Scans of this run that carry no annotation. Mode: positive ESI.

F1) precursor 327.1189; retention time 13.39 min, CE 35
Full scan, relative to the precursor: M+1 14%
312.107 5
309.065 17
291.274 4
284.063 6
283.043 10
250.921 100
246.138 6
233.058 10
215.137 9
175.001 12

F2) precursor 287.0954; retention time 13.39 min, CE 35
269.102 72
268.106 17
251.065 100
250.053 24
125.085 27
124.089 40
109.030 5
106.036 4

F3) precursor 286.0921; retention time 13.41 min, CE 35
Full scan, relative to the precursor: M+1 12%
268.145 66
250.080 100
127.121 5
124.073 48

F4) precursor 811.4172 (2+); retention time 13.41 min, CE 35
1222.524 6
1165.492 12
1164.505 6
794.011 7
788.313 12
736.928 100
722.996 12
680.959 12
680.265 37
666.142 8

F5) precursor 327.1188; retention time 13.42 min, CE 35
318.048 19
310.156 6
309.193 14
291.326 7
284.132 9
283.124 8
250.960 100
233.053 8
215.097 6
174.980 17

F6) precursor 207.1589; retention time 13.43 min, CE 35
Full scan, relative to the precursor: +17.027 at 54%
190.103 7
188.950 14
161.054 8
151.032 100
145.108 30
133.071 53
89.108 23

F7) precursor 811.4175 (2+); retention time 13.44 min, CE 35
1222.521 9
1165.560 19
793.598 9
788.352 16
737.477 30
736.749 100
723.075 12
680.990 13
680.218 48
666.206 12

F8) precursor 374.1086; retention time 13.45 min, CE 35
198.091 100
180.143 7
124.024 11

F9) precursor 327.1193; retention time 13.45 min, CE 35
321.060 5
318.054 27
309.182 7
284.072 16
283.163 9
250.820 100
246.159 11
214.944 8
174.994 22
99.078 5

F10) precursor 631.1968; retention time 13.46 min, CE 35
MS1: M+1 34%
562.352 5
469.029 100
451.100 4
307.032 34

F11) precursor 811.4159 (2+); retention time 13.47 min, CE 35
1222.584 8
1165.501 18
1164.474 9
793.657 9
788.343 16
737.068 100
736.461 26
723.019 13
680.378 61
666.213 14

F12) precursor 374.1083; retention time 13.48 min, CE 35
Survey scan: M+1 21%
198.053 100
180.196 7
124.053 10

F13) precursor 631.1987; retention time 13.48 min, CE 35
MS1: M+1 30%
469.047 100
451.061 5
307.120 26

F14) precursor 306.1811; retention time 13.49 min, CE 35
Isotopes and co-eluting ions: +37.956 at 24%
288.181 9
263.255 7
237.170 100

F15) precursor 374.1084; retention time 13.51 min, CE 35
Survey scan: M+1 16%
198.072 100
180.063 8
124.108 10

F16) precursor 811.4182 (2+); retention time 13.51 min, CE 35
1222.559 7
1165.498 14
1164.589 8
794.190 7
788.353 13
736.887 100
728.079 7
722.956 15
680.328 43
666.217 10

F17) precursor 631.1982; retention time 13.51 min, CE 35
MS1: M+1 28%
469.040 100
307.088 33

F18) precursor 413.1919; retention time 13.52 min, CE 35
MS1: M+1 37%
396.228 23
251.128 100
234.227 23
163.045 24

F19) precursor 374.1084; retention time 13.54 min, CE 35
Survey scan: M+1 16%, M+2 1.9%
198.127 100
180.047 7
124.046 10

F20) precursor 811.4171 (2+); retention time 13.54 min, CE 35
1222.488 8
1165.535 20
793.998 8
788.598 21
737.469 30
736.776 100
723.026 19
680.954 13
680.226 53
666.223 12

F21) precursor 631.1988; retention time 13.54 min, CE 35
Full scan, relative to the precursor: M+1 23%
613.152 5
469.040 100
450.822 4
307.157 25

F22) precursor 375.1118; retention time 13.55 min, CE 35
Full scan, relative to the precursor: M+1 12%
199.135 100
198.133 66
181.162 8
180.102 5
125.145 8
124.101 10

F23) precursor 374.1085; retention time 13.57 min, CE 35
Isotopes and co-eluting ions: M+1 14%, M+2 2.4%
198.083 100
180.094 7
124.112 10

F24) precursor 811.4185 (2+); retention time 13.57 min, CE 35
1222.469 9
1165.543 18
793.537 9
788.481 25
737.474 35
736.762 100
723.056 14
681.018 19
680.232 49
666.185 13

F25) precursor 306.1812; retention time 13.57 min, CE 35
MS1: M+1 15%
288.162 8
263.299 7
237.174 100

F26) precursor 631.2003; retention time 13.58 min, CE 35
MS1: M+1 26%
613.011 4
468.971 100
451.080 11
349.083 5
307.164 40

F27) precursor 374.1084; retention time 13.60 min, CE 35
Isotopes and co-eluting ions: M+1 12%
198.116 100
180.052 8
124.014 9

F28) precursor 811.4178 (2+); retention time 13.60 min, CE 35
1222.469 6
1165.507 13
1164.674 8
793.664 6
788.472 22
737.837 6
736.924 100
722.931 14
680.433 48
666.142 8

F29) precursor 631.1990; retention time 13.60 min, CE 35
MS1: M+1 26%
469.119 100
468.474 9
425.017 4
307.177 39

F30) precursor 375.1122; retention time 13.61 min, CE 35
199.083 100
198.096 68
181.121 6
180.103 6
125.083 6
124.043 9

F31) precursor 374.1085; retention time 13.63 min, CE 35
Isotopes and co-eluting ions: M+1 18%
198.117 100
180.116 9
124.170 10

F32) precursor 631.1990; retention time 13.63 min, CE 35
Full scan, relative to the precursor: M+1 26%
469.120 100
451.036 4
307.107 40

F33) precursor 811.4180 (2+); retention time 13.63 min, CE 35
1165.508 25
1164.574 12
1066.448 11
788.540 25
737.447 48
736.740 100
722.752 15
681.030 21
680.188 56
666.224 16

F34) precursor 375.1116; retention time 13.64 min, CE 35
199.075 100
198.082 67
181.175 6
180.158 4
125.103 5
124.101 10

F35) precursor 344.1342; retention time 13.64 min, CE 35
182.123 100

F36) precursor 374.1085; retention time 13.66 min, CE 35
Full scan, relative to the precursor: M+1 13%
198.096 100
180.135 7
124.024 9

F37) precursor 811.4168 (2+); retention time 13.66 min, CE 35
1222.564 8
1165.515 18
793.700 12
788.516 23
737.525 35
736.796 100
722.906 16
680.496 57
679.783 9
666.446 15

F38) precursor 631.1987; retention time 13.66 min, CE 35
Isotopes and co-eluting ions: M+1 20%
469.098 100
307.068 36

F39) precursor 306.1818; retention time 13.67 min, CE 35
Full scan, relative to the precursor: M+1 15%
288.159 10
263.124 7
237.154 100

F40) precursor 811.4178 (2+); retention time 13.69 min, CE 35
1165.504 14
1066.531 7
793.549 6
789.003 7
788.326 15
737.964 7
736.918 100
722.997 9
680.394 45
666.224 12

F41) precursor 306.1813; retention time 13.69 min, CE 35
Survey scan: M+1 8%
288.264 10
263.261 6
237.173 100

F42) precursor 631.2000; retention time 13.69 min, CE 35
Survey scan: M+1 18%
612.963 6
599.395 5
550.105 6
469.018 100
451.043 5
439.258 5
307.229 29

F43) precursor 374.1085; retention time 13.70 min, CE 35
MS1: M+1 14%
198.152 100
180.168 7
124.007 12

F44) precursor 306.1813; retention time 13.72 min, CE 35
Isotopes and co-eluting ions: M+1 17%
288.204 9
263.193 7
237.146 100

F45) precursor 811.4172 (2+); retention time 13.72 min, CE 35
1165.530 19
1164.493 11
794.007 10
788.661 19
737.415 34
736.681 100
722.743 13
681.014 15
680.183 54
666.191 13

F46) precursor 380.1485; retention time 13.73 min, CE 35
311.970 100
251.154 18
234.172 10

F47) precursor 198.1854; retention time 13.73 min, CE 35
180.184 54
163.129 34
138.100 14
125.070 48
121.116 73
114.054 41
110.138 13
96.119 12
81.086 100
79.106 23

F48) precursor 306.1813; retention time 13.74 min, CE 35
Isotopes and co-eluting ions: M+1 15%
288.145 8
263.197 6
237.121 100

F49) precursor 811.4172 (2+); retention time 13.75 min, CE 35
1222.549 9
1165.526 27
1164.512 10
788.530 28
737.435 42
736.737 100
722.853 17
680.959 15
680.232 56
666.215 11

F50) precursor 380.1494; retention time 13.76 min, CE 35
311.979 100
251.065 10
234.142 6

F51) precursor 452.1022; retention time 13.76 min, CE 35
434.084 7
406.102 100

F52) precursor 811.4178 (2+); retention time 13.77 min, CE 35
1165.541 17
1066.340 7
793.711 11
789.122 9
788.291 16
736.939 100
722.803 9
680.887 14
680.184 40
666.206 9

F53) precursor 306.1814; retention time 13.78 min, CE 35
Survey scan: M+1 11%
288.170 8
263.191 7
237.153 100

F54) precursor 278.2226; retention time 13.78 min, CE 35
261.199 100
207.128 31

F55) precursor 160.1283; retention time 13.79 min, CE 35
151.080 62
146.106 8
142.117 100
137.182 5
132.054 22
119.043 26
114.131 35
91.033 52
73.071 21
57.008 6

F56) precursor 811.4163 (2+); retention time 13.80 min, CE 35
1222.523 10
1165.556 21
793.719 11
788.521 21
737.452 30
736.810 100
722.989 14
680.521 47
679.891 15
666.456 14

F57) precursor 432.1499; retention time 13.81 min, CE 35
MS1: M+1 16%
414.069 7
270.151 100

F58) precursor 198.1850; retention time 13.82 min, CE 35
181.159 17
180.208 53
135.096 17
125.102 21
110.967 55
97.124 100
95.107 58
93.031 51
79.052 15
66.993 17

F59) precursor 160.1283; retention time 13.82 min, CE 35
151.077 56
142.137 100
136.934 21
128.069 10
119.039 60
115.929 16
114.036 54
91.021 46
77.949 10
77.111 14

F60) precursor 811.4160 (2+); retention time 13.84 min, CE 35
1222.513 8
1165.521 16
1066.472 7
793.595 10
788.530 22
736.934 100
722.940 13
680.973 12
680.256 41
666.172 11

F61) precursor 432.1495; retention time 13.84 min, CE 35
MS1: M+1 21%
414.114 6
270.120 100

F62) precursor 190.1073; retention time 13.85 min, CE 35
144.128 100

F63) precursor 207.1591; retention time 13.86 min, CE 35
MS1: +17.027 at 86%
190.131 7
189.132 8
151.106 100
133.059 45

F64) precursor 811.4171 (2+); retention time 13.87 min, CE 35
1165.523 20
1164.573 9
793.584 9
788.524 23
737.467 35
736.780 100
723.125 17
680.663 51
680.001 26
666.179 12

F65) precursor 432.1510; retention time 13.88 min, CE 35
414.084 9
281.227 4
270.120 100

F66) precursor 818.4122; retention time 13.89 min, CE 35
801.001 17
786.592 100
778.441 18
777.731 35
736.497 84
722.602 14
687.745 8
680.034 51
665.810 9
472.281 10

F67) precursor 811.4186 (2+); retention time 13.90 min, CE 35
1165.572 18
1164.646 12
789.040 11
788.341 18
737.453 34
736.799 100
722.827 12
680.868 14
680.248 51
666.306 17

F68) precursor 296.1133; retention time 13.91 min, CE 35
287.768 15
287.125 53
279.298 8
278.095 100
272.951 7
251.254 18
250.111 22
215.185 21
163.144 6
145.042 10

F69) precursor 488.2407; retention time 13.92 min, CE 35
470.248 100
414.229 6

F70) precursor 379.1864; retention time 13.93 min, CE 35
310.971 100
309.986 29
199.141 29

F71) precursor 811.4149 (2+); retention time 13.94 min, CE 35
1165.530 20
1066.584 8
793.721 9
788.541 26
737.518 23
736.817 100
722.816 15
680.522 53
679.825 9
666.178 10

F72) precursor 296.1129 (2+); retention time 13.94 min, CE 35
429.166 100
287.963 6
287.077 28
278.129 34
272.818 7
264.090 7
251.164 12
250.111 9
215.253 14
145.091 13

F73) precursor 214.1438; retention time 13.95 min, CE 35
70.100 100

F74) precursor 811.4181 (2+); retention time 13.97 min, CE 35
1165.521 19
1164.525 10
793.586 12
788.273 18
737.439 31
736.742 100
722.780 14
680.952 21
680.177 51
666.191 17

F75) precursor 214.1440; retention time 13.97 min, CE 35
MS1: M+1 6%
196.189 20
178.153 11
173.041 17
172.080 14
158.084 52
146.171 17
145.069 100
126.965 17
102.088 10
88.052 42

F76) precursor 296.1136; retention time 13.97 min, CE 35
288.034 8
287.207 100
278.073 27
264.073 9
251.055 26
250.049 11
248.724 6
240.097 7
215.115 9
163.200 5

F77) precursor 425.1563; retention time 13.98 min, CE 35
408.074 42
390.143 13
381.118 8
372.112 20
364.104 22
339.235 18
202.146 21
184.186 13
177.014 27
160.101 100

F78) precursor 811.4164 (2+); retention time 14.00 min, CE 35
1165.538 20
1164.541 8
793.424 9
788.505 30
737.471 30
736.791 100
722.923 13
680.969 16
680.241 52
666.521 16

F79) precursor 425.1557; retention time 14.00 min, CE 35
408.226 40
407.238 8
390.238 15
372.117 19
364.179 19
339.120 21
202.209 21
184.103 13
177.185 27
160.065 100

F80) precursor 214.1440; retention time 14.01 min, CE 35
70.083 100

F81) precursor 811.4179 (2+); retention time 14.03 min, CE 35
1165.461 24
1164.399 9
1066.470 9
788.490 24
737.512 45
736.772 100
722.794 18
680.933 15
680.242 51
666.206 11

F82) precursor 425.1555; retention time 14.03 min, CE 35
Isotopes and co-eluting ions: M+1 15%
408.152 43
407.468 8
390.033 15
372.122 20
364.133 18
339.195 24
202.151 20
184.130 13
177.132 25
160.073 100

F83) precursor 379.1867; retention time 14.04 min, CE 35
349.335 5
310.969 100
309.955 33
217.156 6
199.192 49
132.158 9

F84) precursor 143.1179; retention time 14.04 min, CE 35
134.140 5
125.059 100
121.993 4
115.149 4
102.021 40
100.938 9
83.070 4

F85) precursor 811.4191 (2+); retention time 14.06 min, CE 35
1165.513 17
1164.459 8
1066.531 7
793.630 11
788.459 21
737.469 31
736.776 100
723.006 17
680.423 64
666.581 12

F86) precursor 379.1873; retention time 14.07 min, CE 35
310.968 100
310.034 39
217.116 5
201.142 6
199.122 59
132.169 10

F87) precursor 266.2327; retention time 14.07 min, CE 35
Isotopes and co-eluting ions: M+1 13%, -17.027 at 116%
260.191 13
250.923 9
249.135 14
248.124 36
238.005 100
202.074 48
194.171 8
174.104 11
166.021 9
136.147 19

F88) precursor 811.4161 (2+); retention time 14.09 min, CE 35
1165.578 17
1164.637 9
793.660 11
788.511 20
737.481 28
736.776 100
722.924 16
680.882 11
680.236 42
666.268 10

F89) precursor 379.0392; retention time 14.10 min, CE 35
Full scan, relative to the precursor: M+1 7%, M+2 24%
310.928 100
309.922 31
217.158 6
199.153 57
132.100 9

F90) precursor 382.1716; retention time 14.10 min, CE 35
313.970 83
312.996 5
220.115 100
202.189 4

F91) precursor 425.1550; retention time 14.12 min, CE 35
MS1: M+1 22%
408.202 46
407.358 9
390.318 10
372.148 22
364.251 23
339.234 23
202.124 25
184.086 15
177.156 35
160.195 100

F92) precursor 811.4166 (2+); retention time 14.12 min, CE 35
1222.518 11
1165.525 22
793.569 11
788.515 22
737.467 34
736.763 100
722.764 13
680.960 13
680.220 58
666.146 13

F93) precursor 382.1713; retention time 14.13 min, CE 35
364.124 4
313.909 90
220.126 100

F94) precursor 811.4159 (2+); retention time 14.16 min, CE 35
1165.481 14
1164.428 11
793.668 9
788.198 16
737.381 20
736.684 100
722.767 12
681.034 14
680.169 43
666.182 11

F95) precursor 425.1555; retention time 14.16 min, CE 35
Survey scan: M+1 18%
408.200 42
407.284 10
390.162 14
372.153 17
364.205 22
339.161 22
202.124 21
184.159 12
177.122 26
160.125 100

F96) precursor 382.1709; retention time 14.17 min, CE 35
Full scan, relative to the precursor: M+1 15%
313.934 51
220.094 100

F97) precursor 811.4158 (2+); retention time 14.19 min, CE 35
1222.513 8
1165.504 16
1066.498 8
793.928 7
788.493 23
736.935 100
722.750 8
680.968 13
680.194 34
666.420 10

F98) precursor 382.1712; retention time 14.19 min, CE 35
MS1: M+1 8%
364.204 5
314.000 50
220.145 100

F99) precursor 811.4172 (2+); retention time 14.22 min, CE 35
1165.550 18
1164.512 7
793.633 10
788.480 19
737.525 33
736.799 100
722.844 12
680.948 16
680.231 50
666.511 14

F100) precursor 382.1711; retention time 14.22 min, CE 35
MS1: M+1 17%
365.308 12
364.218 18
313.887 100
310.081 7
220.101 97

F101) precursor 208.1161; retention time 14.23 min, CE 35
191.181 50
190.088 93
167.041 100
166.089 37
162.165 36
152.130 48
151.189 34
150.146 38
138.151 34
104.076 48

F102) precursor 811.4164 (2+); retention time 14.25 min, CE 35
1165.503 16
1066.450 8
793.665 9
788.286 19
737.492 42
736.808 100
722.966 14
681.039 18
680.260 47
666.160 16

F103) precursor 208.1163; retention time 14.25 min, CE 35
201.842 39
199.090 36
190.200 78
184.960 33
167.081 100
162.207 29
149.145 20
146.066 24
138.100 58
121.122 23

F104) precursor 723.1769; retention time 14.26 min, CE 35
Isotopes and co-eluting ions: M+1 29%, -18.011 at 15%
710.803 20
706.956 17
705.210 100
704.602 48
656.635 13
641.850 28
600.363 19
576.100 21
562.256 32
353.241 22

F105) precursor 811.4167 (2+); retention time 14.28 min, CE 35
1165.490 18
789.048 12
788.333 15
737.469 36
736.776 100
728.072 10
722.829 13
680.966 22
680.171 51
666.223 14

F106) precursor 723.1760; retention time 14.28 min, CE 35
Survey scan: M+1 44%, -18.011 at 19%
705.111 100
667.965 12
641.686 29
616.849 9
562.120 41
561.137 15
532.324 8
531.537 11
502.973 16
447.208 8

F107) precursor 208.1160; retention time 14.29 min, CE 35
190.116 64
167.024 100
166.046 22
162.204 20
152.135 42
151.153 29
150.144 29
148.098 27
146.096 16
138.099 22

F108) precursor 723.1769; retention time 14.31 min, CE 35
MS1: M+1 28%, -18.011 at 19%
713.950 23
705.698 21
705.045 100
687.256 15
632.785 15
626.029 18
561.160 20
512.989 15
502.483 15
338.876 18

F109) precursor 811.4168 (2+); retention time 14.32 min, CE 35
1165.556 13
1164.482 13
1065.490 7
788.182 20
737.462 21
736.653 100
722.714 11
680.978 11
680.153 50
666.100 11

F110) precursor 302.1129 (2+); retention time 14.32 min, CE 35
441.157 100
221.169 13
145.021 14

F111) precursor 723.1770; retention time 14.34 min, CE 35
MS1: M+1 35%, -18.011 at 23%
705.063 100
688.237 16
679.259 13
677.089 18
566.438 13
561.143 18
545.068 13
543.224 14
513.193 17
476.394 11

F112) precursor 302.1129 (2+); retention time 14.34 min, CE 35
441.178 100
221.175 12
145.026 15

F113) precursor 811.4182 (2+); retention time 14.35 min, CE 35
1165.498 12
1164.518 7
1066.468 8
793.813 8
788.455 14
737.946 8
736.959 100
723.057 10
680.372 45
666.376 12

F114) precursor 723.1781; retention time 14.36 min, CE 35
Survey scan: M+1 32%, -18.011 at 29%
705.137 100
676.844 15
666.898 12
650.364 24
561.546 42
544.063 15
543.283 11
531.016 11
513.136 32
388.290 9

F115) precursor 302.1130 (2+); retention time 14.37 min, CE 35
441.205 100
221.149 13
145.116 15

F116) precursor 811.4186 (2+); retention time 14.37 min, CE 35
1165.477 20
793.618 13
789.025 11
788.293 18
737.482 36
736.777 100
722.735 13
680.518 56
679.888 15
666.231 14

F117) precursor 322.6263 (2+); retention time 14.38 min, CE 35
513.082 26
314.324 20
313.493 64
305.127 100
304.070 83
295.228 24
263.163 23
257.231 14
234.129 18
177.189 18

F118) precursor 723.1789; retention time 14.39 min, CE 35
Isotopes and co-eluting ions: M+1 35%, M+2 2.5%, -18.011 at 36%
705.163 100
704.196 15
677.410 22
643.013 28
626.108 24
561.266 26
559.924 31
544.077 23
513.041 17
352.387 14

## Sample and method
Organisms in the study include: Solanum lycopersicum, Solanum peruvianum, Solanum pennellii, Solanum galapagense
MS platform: LTQ-FT (Thermo Fisher Scientific)
Run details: tissue: fruit; cultivar: LA1777; organism: Solanum habrochaites
Project: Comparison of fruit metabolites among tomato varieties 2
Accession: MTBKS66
